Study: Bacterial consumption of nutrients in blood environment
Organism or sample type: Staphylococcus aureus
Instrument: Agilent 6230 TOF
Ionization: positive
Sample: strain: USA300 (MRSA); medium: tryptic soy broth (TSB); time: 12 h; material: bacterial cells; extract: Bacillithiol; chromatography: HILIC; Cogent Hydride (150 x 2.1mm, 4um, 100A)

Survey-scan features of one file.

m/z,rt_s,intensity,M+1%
503.277,221,9.8e3,-
952.391,221,7.8e3,-
542.261,221,6.0e3,-
700.319,221,5.8e3,-
767.158,222,4.1e4,-
413.316,222,1.3e4,-
209.099,222,1.1e4,-
566.550,222,8.7e3,-
783.500,222,6.9e3,-
280.170,222,6.8e3,-
397.221,222,6.6e3,-
424.277,222,5.9e3,-
293.183,222,5.8e3,-
285.104,222,5.5e3,-
252.117,223,2.5e4,-
655.035,223,1.4e4,35
262.134,223,1.0e4,-
501.380,223,7.8e3,-
366.176,223,6.7e3,-
589.443,223,5.7e3,-
759.517,224,2.9e4,-
825.218,224,2.0e4,-
712.099,224,1.3e4,-
381.219,224,7.9e3,-
458.375,224,6.9e3,-
430.325,225,6.8e3,-
536.296,225,6.5e3,-
669.372,225,6.0e3,-
466.338,225,5.7e3,-
531.394,226,1.2e4,-
479.290,226,5.7e3,-
487.366,227,1.9e4,-
387.142,227,9.7e3,-
170.150,227,8.8e3,-
324.202,227,6.9e3,-
450.269,227,6.8e3,-
158.113,227,6.5e3,-
125.087,228,1.8e4,-
457.355,228,1.1e4,-
341.264,228,1.0e4,-
413.323,228,1.0e4,-
561.405,228,7.1e3,-
358.225,228,6.4e3,-
265.117,228,6.2e3,-
154.125,229,2.0e4,-
575.417,229,9.5e3,-
170.154,231,9.1e3,-
431.242,231,5.6e3,-
264.107,232,1.6e4,-
624.344,232,1.4e4,-
172.125,232,1.0e4,-
264.011,232,9.4e3,-
210.119,232,8.0e3,-
295.218,232,5.8e3,-
432.289,233,8.6e3,-
313.235,233,7.8e3,-
582.477,234,3.5e4,41
206.056,234,3.3e4,-
247.091,234,2.3e4,-
437.246,234,1.4e4,-
400.316,234,1.3e4,-
412.163,234,7.7e3,-
413.329,235,1.0e4,-
371.231,235,7.8e3,-
619.442,235,7.0e3,-
466.407,235,5.8e3,-
334.245,236,2.5e4,25
260.122,236,2.3e4,-
448.260,236,1.6e4,-
269.046,236,5.6e3,-
410.406,238,1.7e4,-
473.350,238,1.2e4,-
210.115,238,9.1e3,-
293.184,238,6.4e3,-
474.319,238,5.7e3,-
323.190,238,5.6e3,-
144.133,239,6.2e3,-
769.156,240,3.6e4,-
350.333,240,2.0e4,-
458.384,240,1.0e4,-
178.132,240,6.2e3,-
425.206,240,6.0e3,-
436.230,240,5.8e3,-
264.114,241,1.1e4,-
460.301,241,8.2e3,-
325.231,241,8.2e3,-
170.156,241,7.6e3,-
336.253,241,5.9e3,-
402.192,241,5.9e3,-
469.196,241,5.8e3,-
349.184,242,2.5e4,-
379.197,242,6.7e3,-
445.275,243,8.9e3,-
355.234,243,7.5e3,-
839.456,243,7.4e3,-
310.119,243,7.0e3,-
382.375,244,3.5e4,-
826.221,244,8.7e3,-
446.271,244,6.0e3,-
266.162,245,1.6e4,-
90.091,245,1.1e4,-
714.096,245,1.1e4,-
251.112,245,6.1e3,-
304.138,245,5.8e3,-
782.497,246,8.5e3,-
245.110,246,6.8e3,-
520.340,246,6.3e3,-
297.136,246,5.9e3,-
450.435,247,8.6e3,-
280.194,247,5.6e3,-
296.141,248,2.1e4,-
385.300,248,1.9e4,-
542.258,248,6.7e3,-
471.289,249,1.2e4,-
598.423,249,1.1e4,-
218.158,249,6.7e3,-
303.130,250,1.6e4,-
69.044,250,1.2e4,-
472.283,250,7.7e3,-
488.371,250,7.0e3,-
251.109,250,6.9e3,-
774.534,250,6.6e3,-
250.100,251,4.2e4,-
370.226,251,3.0e4,-
163.004,251,2.2e4,-
620.407,251,2.0e4,42
768.161,251,1.7e4,-
432.174,251,7.2e3,-
219.101,251,5.8e3,-
422.406,252,2.0e4,36
781.499,252,1.8e4,-
116.115,252,1.2e4,-
486.457,252,7.9e3,-
276.274,252,6.4e3,-
280.145,252,6.0e3,-
333.183,252,5.5e3,-
713.094,253,3.3e4,-
440.231,253,2.3e4,40
197.036,253,1.0e4,-
130.087,253,6.6e3,-
113.107,254,8.8e3,-
283.147,254,6.8e3,-
488.277,254,6.0e3,-
512.415,254,5.9e3,-
136.129,255,1.1e4,-
272.265,256,1.6e4,-
121.974,256,1.6e4,-
589.436,256,6.7e3,-
479.295,256,5.6e3,-
170.152,257,9.6e3,-
527.857,257,5.9e3,-
171.104,257,5.8e3,-
526.348,257,5.7e3,-
116.119,258,1.2e4,-
482.411,258,8.5e3,-
410.193,258,7.8e3,-
337.141,258,6.0e3,-
496.211,258,5.9e3,-
612.488,259,3.3e4,39
242.290,259,2.8e4,-
220.089,259,2.5e4,-
172.132,259,1.5e4,-
284.204,259,1.2e4,-
87.055,259,1.1e4,-
402.177,259,6.4e3,-
371.231,260,9.4e3,-
424.371,260,5.9e3,-
264.202,260,5.8e3,-
805.401,261,5.5e3,-
262.137,262,1.6e4,-
481.272,262,1.4e4,-
245.122,262,1.3e4,-
387.156,262,1.3e4,-
553.217,262,9.7e3,-
184.092,262,9.5e3,-
351.244,262,7.9e3,-
208.091,262,7.2e3,-
386.168,263,1.6e4,-
136.067,263,1.1e4,-
142.104,263,5.7e3,-
464.201,264,1.4e4,-
957.347,264,1.1e4,-
630.301,264,9.6e3,-
323.160,264,9.1e3,-
470.377,264,6.9e3,-
381.236,264,6.6e3,-
584.458,265,4.9e4,36
480.175,265,2.7e4,27
283.133,265,2.7e4,-
339.132,265,1.8e4,-
356.146,265,1.7e4,-
219.101,265,1.2e4,-
526.437,265,1.0e4,-
646.232,265,7.7e3,-
165.001,265,7.4e3,-
488.365,265,6.5e3,-
518.256,266,9.2e3,-
340.170,266,9.2e3,-
605.147,266,8.7e3,-
465.258,266,7.9e3,-
